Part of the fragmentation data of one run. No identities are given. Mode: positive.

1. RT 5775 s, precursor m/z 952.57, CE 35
```text
    351.43 184
    362.04 76
    397.31 57
    487.04 173
    520.57 155
    523.30 63
    573.68 88
    595.04 352
    654.13 236
    663.38 136
    699.33 211
    727.69 106
    829.30 180
    831.06 106
    831.78 64
    846.97 101
    851.50 57
    878.07 280
    933.75 169
    935.43 999
```

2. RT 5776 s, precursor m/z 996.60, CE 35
```text
    307.86 157
    331.89 116
    353.10 136
    356.31 83
    384.13 107
    396.34 165
    419.42 83
    479.27 83
    656.71 382
    753.39 230
    771.79 426
    832.34 276
    833.22 361
    876.09 999
    877.06 71
    904.18 69
    936.30 587
    980.35 634
    981.60 709
```

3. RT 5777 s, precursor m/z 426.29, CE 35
```text
    130.95 53
    135.32 183
    149.40 75
    185.03 143
    195.10 114
    205.20 69
    224.31 58
    242.46 41
    245.33 154
    281.16 87
    306.01 65
    321.37 361
    327.36 148
    357.18 194
    362.11 288
    372.22 42
    390.01 313
    395.31 95
    407.02 598
    408.09 999
    414.12 125
```

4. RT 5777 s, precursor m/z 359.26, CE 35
```text
    233.34 55
    247.20 97
    251.21 291
    265.23 112
    315.49 49
    323.23 43
    341.23 999
```

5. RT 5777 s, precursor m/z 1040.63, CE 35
```text
    311.43 599
    401.23 678
    616.81 350
    743.36 370
    831.65 399
    917.28 268
    1023.01 999
    1023.81 487
```

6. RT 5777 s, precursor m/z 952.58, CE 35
```text
    329.28 98
    353.48 150
    373.21 65
    397.06 274
    401.08 259
    477.44 176
    611.26 349
    637.40 56
    655.12 125
    671.37 97
    699.23 91
    743.26 134
    809.86 247
    831.39 644
    844.27 321
    891.51 212
    902.19 115
    935.53 999
    936.36 104
    952.24 74
```

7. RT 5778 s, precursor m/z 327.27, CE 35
```text
    180.28 42
    186.05 93
    193.87 74
    214.20 49
    279.50 64
    292.36 46
    297.06 54
    310.35 999
```

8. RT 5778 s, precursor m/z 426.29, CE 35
```text
    133.08 187
    142.77 170
    173.08 65
    216.70 190
    219.06 100
    245.19 152
    276.17 71
    390.11 241
    395.98 66
    408.23 999
    409.53 59
```

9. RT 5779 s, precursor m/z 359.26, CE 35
```text
    247.24 68
    251.29 410
    265.31 204
    288.99 43
    315.08 72
    341.33 999
```

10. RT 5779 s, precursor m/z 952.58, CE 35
```text
    328.99 122
    353.20 61
    397.44 69
    419.29 93
    477.09 80
    521.31 72
    715.34 80
    727.48 50
    831.30 202
    935.44 999
```

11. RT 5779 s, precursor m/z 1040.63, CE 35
```text
    313.32 118
    419.25 76
    441.17 51
    447.05 50
    510.54 193
    611.52 168
    828.63 90
    875.65 191
    919.62 216
    996.51 125
    1023.43 999
```

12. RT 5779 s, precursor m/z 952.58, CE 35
```text
    311.14 125
    329.51 70
    399.14 317
    432.13 124
    444.37 177
    480.16 40
    520.38 86
    521.73 49
    525.64 307
    550.37 137
    698.57 103
    831.41 999
    832.57 51
    893.82 226
    934.72 121
    935.61 853
    936.56 469
```

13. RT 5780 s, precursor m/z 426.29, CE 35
```text
    137.00 618
    138.78 183
    155.02 243
    285.24 255
    322.30 432
    326.30 90
    329.22 175
    338.89 502
    364.11 233
    380.20 184
    387.29 185
    406.22 351
    408.15 999
    409.34 457
```

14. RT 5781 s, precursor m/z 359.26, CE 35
```text
    165.04 73
    233.14 60
    247.29 110
    251.26 695
    265.13 148
    315.22 107
    341.34 999
```

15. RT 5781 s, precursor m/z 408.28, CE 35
```text
    125.24 80
    130.62 121
    133.06 637
    135.09 113
    227.91 108
    231.25 360
    259.43 130
    260.44 106
    280.84 115
    309.31 107
    310.57 209
    341.25 107
    343.09 247
    348.19 120
    355.32 998
    357.21 162
    358.45 308
    359.14 142
    370.18 260
    372.83 248
    377.01 156
    390.42 999
```

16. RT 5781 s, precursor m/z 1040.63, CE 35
```text
    419.04 599
    697.26 939
    1004.88 231
    1008.09 573
    1023.42 999
```

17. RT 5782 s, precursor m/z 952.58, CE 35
```text
    314.13 711
    329.94 873
    355.32 166
    377.39 246
    397.35 445
    399.36 430
    433.47 182
    476.98 971
    529.20 729
    611.89 621
    654.30 230
    831.26 348
    848.63 999
    867.74 776
    935.37 903
    936.40 882
```

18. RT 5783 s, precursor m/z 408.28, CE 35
```text
    251.40 246
    256.64 724
    264.61 296
    323.48 132
    357.24 309
    358.40 263
    359.05 491
    365.33 349
    367.30 380
    390.45 827
    391.16 999
    393.53 363
    408.27 339
```

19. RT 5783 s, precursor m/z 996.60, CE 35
```text
    315.03 236
    345.93 49
    410.52 145
    477.28 258
    478.01 341
    812.05 398
    876.43 144
    980.42 999
    981.10 432
```

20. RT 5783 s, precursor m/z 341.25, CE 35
```text
    153.08 43
    164.83 64
    272.98 103
    282.06 41
    307.31 52
    312.24 69
    325.33 999
```

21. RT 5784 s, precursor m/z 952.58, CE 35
```text
    307.07 130
    329.49 162
    351.04 143
    479.07 153
    486.38 233
    504.51 168
    522.81 108
    564.92 376
    652.59 216
    727.60 112
    728.25 120
    741.09 321
    744.56 206
    748.34 232
    760.19 113
    788.46 101
    831.25 260
    832.49 440
    935.05 273
    935.90 367
    936.61 999
    937.68 181
```

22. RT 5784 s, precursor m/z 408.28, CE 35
```text
    156.86 999
    211.29 326
    232.48 408
    259.92 550
    265.43 242
    287.10 131
    359.08 743
    364.73 287
    367.40 584
    373.08 172
```

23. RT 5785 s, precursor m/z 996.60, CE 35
```text
    328.33 243
    330.26 204
    419.05 270
    464.00 200
    567.89 117
    700.08 440
    875.69 465
    980.31 999
```

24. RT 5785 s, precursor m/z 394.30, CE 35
```text
    150.18 623
    184.93 158
    217.43 302
    272.20 122
    297.04 146
    358.98 363
    376.20 900
    377.15 999
```

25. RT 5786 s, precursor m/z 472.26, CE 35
```text
    135.18 732
    210.09 131
    214.15 344
    241.08 607
    283.39 222
    297.27 193
    352.31 232
    373.38 202
    376.92 243
    380.35 87
    383.62 324
    408.19 223
    411.98 366
    419.14 207
    422.66 935
    431.00 616
    436.89 277
    437.52 140
    441.25 999
    454.12 553
    455.32 394
```

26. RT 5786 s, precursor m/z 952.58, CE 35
```text
    310.12 56
    314.12 201
    355.24 110
    416.48 104
    433.17 192
    478.02 111
    568.09 290
    740.14 56
    832.84 799
    833.56 137
    848.25 603
    936.26 349
    937.28 999
    950.08 122
```

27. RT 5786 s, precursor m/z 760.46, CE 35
```text
    251.16 149
    269.07 74
    273.48 225
    401.43 177
    505.08 225
    602.37 205
    639.75 367
    656.41 81
    660.51 160
    743.45 999
```

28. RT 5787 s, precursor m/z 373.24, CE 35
```text
    112.85 75
    118.75 105
    130.99 102
    136.90 67
    181.14 221
    185.12 78
    194.22 89
    215.04 61
    239.18 104
    279.38 267
    281.26 67
    306.41 81
    309.48 91
    311.46 129
    324.41 218
    337.46 154
    338.43 61
    339.38 148
    354.65 269
    355.40 999
    357.24 81
    364.27 90
```

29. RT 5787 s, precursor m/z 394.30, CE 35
```text
    156.84 134
    198.11 74
    219.42 861
    274.94 94
    295.75 238
    309.08 417
    341.69 228
    353.25 307
    358.69 74
    359.40 114
    376.31 999
    377.22 810
```

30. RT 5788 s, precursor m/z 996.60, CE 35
```text
    329.06 114
    415.15 92
    477.25 263
    507.17 140
    525.10 56
    549.48 45
    560.63 114
    564.02 139
    573.67 92
    611.06 68
    830.78 53
    870.64 98
    875.58 420
    935.09 43
    965.94 90
    979.37 999
    980.15 97
    996.70 67
```

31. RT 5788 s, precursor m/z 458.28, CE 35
```text
    175.12 187
    185.16 174
    200.86 130
    207.03 393
    224.97 380
    405.05 366
    409.38 710
    422.72 211
    427.19 215
    440.28 999
    441.24 199
```

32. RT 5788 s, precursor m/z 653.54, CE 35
```text
    212.55 153
    257.44 256
    351.05 110
    356.74 420
    367.19 201
    401.41 127
    443.27 183
    449.37 166
    453.69 216
    457.69 141
    635.64 999
```

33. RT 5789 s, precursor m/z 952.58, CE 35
```text
    302.19 141
    312.38 119
    383.04 322
    548.12 285
    654.90 759
    788.79 129
    831.85 999
    833.46 507
    907.70 91
    936.85 549
    937.92 110
```

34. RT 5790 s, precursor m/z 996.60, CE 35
```text
    353.30 41
    355.35 46
    374.56 72
    431.49 151
    477.20 138
    521.09 41
    523.19 63
    551.11 41
    567.52 43
    655.49 62
    740.83 60
    770.35 53
    826.72 47
    875.18 350
    887.17 57
    979.14 999
```

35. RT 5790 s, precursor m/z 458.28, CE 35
```text
    155.06 515
    280.90 539
    335.48 999
    353.22 657
    391.63 636
    409.43 132
    412.66 925
    440.13 347
    441.64 652
```

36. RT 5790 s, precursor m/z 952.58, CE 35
```text
    272.88 148
    374.38 110
    397.25 184
    400.22 147
    478.37 258
    612.30 281
    670.90 130
    671.60 514
    683.27 885
    788.41 372
    832.52 119
    936.89 999
    937.57 272
    938.32 75
```

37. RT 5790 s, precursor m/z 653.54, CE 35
```text
    268.35 47
    344.11 45
    381.11 75
    383.58 47
    429.41 90
    443.57 55
    539.55 133
    555.22 70
    597.35 44
    608.44 144
    625.91 72
    635.60 999
```

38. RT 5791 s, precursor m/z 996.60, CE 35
```text
    314.96 88
    329.28 416
    353.24 155
    381.23 59
    447.30 45
    450.16 45
    459.24 96
    485.45 80
    551.47 106
    593.30 54
    655.19 75
    671.29 41
    672.36 193
    681.25 86
    727.77 146
    769.43 49
    785.30 158
    831.30 45
    875.37 312
    934.95 107
    979.44 999
```

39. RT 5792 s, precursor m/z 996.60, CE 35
```text
    329.41 291
    397.33 156
    445.22 103
    478.38 102
    479.08 195
    504.51 256
    521.25 243
    637.45 303
    645.56 75
    652.91 133
    655.31 82
    656.21 143
    698.36 323
    753.63 103
    788.60 258
    832.35 111
    875.34 409
    876.30 731
    891.48 453
    978.69 291
    979.41 805
    980.41 999
```

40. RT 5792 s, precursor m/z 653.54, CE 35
```text
    323.54 95
    327.39 48
    332.96 46
    340.91 70
    382.95 81
    387.32 81
    393.47 52
    403.34 72
    405.01 97
    470.64 113
    479.35 64
    525.33 51
    599.69 156
    635.68 999
```

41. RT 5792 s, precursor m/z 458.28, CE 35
```text
    246.27 290
    266.17 142
    347.23 203
    364.16 354
    381.64 999
    401.35 231
    409.10 230
    411.36 240
    412.12 729
    417.01 217
    422.77 293
    440.22 839
    441.17 416
```

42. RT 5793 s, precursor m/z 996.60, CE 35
```text
    329.20 300
    330.36 80
    356.91 89
    373.29 312
    401.11 201
    404.52 154
    418.94 96
    477.15 299
    478.29 141
    547.06 65
    568.49 77
    611.37 230
    654.13 386
    697.79 66
    741.39 283
    742.39 109
    785.30 168
    875.32 840
    876.62 184
    891.69 141
    979.14 999
    980.54 695
```

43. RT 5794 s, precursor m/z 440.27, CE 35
```text
    133.19 415
    175.02 948
    215.18 292
    280.83 472
    281.59 376
    295.05 574
    339.33 999
    384.28 347
    398.07 118
    422.47 615
```

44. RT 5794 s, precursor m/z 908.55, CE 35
```text
    329.38 156
    460.99 252
    477.20 593
    681.17 213
    740.57 134
    787.35 999
    803.15 231
    848.38 289
    891.28 314
    891.93 112
```

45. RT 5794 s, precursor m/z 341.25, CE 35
```text
    142.92 52
    160.73 63
    169.23 58
    211.03 62
    242.76 40
    305.05 42
    313.20 58
    323.35 999
```

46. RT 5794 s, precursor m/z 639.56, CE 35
```text
    267.18 242
    359.42 999
    389.25 495
    405.48 456
    597.22 328
    621.55 144
    639.71 695
```

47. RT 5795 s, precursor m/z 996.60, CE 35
```text
    330.14 370
    373.14 118
    441.17 138
    477.37 201
    478.14 233
    567.34 87
    569.04 64
    682.27 46
    741.78 83
    772.21 69
    829.67 166
    875.60 345
    876.32 267
    894.05 87
    979.48 329
    980.52 999
```

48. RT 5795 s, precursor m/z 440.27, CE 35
```text
    147.07 145
    149.01 186
    169.10 163
    187.10 228
    197.23 179
    225.30 97
    248.55 262
    257.42 90
    259.27 257
    340.04 176
    346.30 256
    347.04 162
    353.73 250
    375.41 102
    387.37 226
    391.30 296
    404.94 287
    411.17 140
    419.48 92
    421.88 999
    423.93 108
    426.72 126
```

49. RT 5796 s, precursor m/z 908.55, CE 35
```text
    254.49 397
    265.43 138
    311.50 254
    329.29 211
    485.15 165
    667.10 212
    682.96 154
    698.92 105
    787.42 664
    891.37 999
```

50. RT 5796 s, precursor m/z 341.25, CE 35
```text
    176.58 135
    269.97 57
    287.42 60
    323.27 999
```

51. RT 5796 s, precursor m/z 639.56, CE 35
```text
    249.05 524
    370.80 124
    389.13 999
    406.20 487
    407.41 124
    430.20 84
    608.34 177
    612.02 608
    621.29 538
    621.94 537
```

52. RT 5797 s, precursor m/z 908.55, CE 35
```text
    313.30 46
    327.19 70
    329.22 93
    355.35 54
    622.43 72
    655.25 56
    665.03 59
    683.29 54
    733.89 41
    787.38 601
    847.34 196
    872.11 59
    891.46 999
```

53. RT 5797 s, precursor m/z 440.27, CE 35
```text
    160.97 214
    163.24 70
    177.04 51
    217.54 330
    225.29 178
    259.25 129
    267.23 134
    277.26 262
    281.24 340
    297.31 115
    313.52 143
    321.37 188
    328.38 128
    351.51 189
    357.18 133
    373.39 142
    379.43 60
    386.99 223
    404.79 105
    421.65 166
    422.26 999
    423.34 169
```

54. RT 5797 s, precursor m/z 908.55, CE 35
```text
    264.49 62
    289.16 119
    312.04 96
    353.12 62
    374.20 307
    375.30 106
    490.36 222
    515.74 149
    595.75 220
    596.70 56
    640.42 140
    654.20 73
    698.15 86
    786.70 51
    787.89 371
    788.67 448
    840.45 105
    874.51 173
    891.46 166
    892.47 999
```

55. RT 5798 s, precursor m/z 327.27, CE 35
```text
    95.93 59
    118.42 75
    129.36 75
    155.18 49
    214.49 76
    227.05 100
    250.21 95
    282.60 47
    292.12 87
    297.18 129
    310.24 999
    311.00 66
```

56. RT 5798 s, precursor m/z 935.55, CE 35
```text
    830.97 999
```

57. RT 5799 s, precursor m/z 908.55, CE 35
```text
    260.41 119
    295.26 148
    313.06 99
    330.37 105
    341.08 76
    397.42 77
    400.84 77
    418.92 173
    419.79 81
    463.42 117
    514.74 87
    521.22 133
    522.38 208
    568.16 146
    573.39 134
    612.38 127
    656.37 134
    684.20 111
    787.50 146
    788.40 620
    891.51 999
    892.35 927
```

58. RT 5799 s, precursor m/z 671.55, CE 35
```text
    255.32 66
    265.39 199
    469.08 240
    567.64 299
    653.61 999
```

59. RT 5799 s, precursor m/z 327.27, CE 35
```text
    183.80 81
    198.02 75
    214.47 56
    235.04 63
    268.52 50
    279.18 41
    292.41 58
    297.12 52
    310.28 999
```

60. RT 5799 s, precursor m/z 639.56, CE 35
```text
    221.51 441
    245.37 336
    249.46 286
    364.46 218
    389.02 823
    406.76 799
    467.38 205
    524.22 337
    539.41 218
    568.43 386
    611.49 145
    621.30 999
```

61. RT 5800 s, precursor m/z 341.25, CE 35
```text
    120.97 49
    169.18 48
    211.09 47
    227.37 69
    235.22 54
    245.17 64
    255.55 112
    269.52 64
    271.18 81
    295.05 226
    323.23 999
```

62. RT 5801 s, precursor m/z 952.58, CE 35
```text
    329.27 114
    353.34 151
    373.28 63
    477.24 315
    520.95 75
    577.29 103
    611.13 47
    695.60 80
    697.51 64
    699.63 97
    786.96 100
    831.17 138
    891.63 87
    935.43 999
```

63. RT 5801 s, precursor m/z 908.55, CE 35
```text
    277.32 218
    308.90 319
    329.23 349
    415.93 245
    477.38 357
    521.97 79
    547.95 349
    567.03 379
    682.20 234
    743.40 492
    766.49 99
    785.17 420
    787.40 127
    788.24 444
    848.35 526
    891.56 999
    892.42 379
```

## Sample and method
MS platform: LTQ-FT (Thermo Fisher Scientific)
Sample: a blank or control run
Study: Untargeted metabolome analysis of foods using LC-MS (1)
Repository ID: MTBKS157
